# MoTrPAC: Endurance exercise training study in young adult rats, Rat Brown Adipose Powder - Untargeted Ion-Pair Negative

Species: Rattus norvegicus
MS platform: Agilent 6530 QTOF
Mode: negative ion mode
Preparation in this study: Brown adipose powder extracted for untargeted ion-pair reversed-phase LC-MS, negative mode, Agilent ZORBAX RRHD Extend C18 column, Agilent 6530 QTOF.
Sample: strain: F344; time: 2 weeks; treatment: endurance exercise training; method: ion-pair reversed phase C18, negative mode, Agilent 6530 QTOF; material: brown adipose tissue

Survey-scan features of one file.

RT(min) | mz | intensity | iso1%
0.21 | 478.974 | 2.5e3 | -
0.21 | 638.956 | 2.3e3 | -
0.25 | 368.924 | 3.0e3 | -
0.25 | 362.292 | 2.5e3 | -
0.26 | 438.970 | 2.4e3 | -
0.33 | 119.036 | 4.2e3 | -
0.33 | 155.072 | 2.3e3 | -
0.38 | 370.919 | 2.5e3 | -
0.38 | 382.986 | 2.4e3 | -
0.40 | 616.933 | 3.0e3 | -
0.41 | 530.908 | 2.2e3 | -
0.43 | 470.883 | 2.2e3 | -
0.43 | 656.955 | 2.1e3 | -
0.46 | 354.943 | 2.1e3 | -
0.49 | 634.910 | 2.2e3 | -
0.53 | 656.947 | 2.2e3 | -
0.54 | 382.984 | 2.3e3 | -
0.56 | 622.972 | 2.8e3 | -
0.56 | 458.970 | 2.4e3 | -
0.61 | 478.975 | 2.3e3 | -
0.61 | 700.932 | 2.1e3 | -
0.66 | 347.012 | 2.8e3 | -
0.68 | 554.881 | 2.3e3 | -
0.73 | 638.971 | 2.6e3 | -
0.74 | 376.924 | 2.1e3 | -
0.86 | 612.905 | 2.1e3 | -
0.88 | 628.871 | 2.2e3 | -
0.89 | 700.925 | 2.1e3 | -
0.91 | 532.926 | 2.4e3 | -
0.91 | 458.971 | 2.2e3 | -
0.91 | 100.934 | 2.2e3 | -
0.93 | 618.919 | 2.6e3 | -
0.94 | 116.929 | 1.0e4 | -
0.94 | 300.010 | 2.2e3 | -
0.94 | 130.945 | 2.1e3 | -
0.98 | 594.935 | 3.4e3 | -
1.01 | 864.971 | 5.8e3 | -
1.03 | 383.021 | 8.1e3 | -
1.04 | 650.041 | 8.1e3 | -
1.04 | 782.977 | 6.8e3 | -
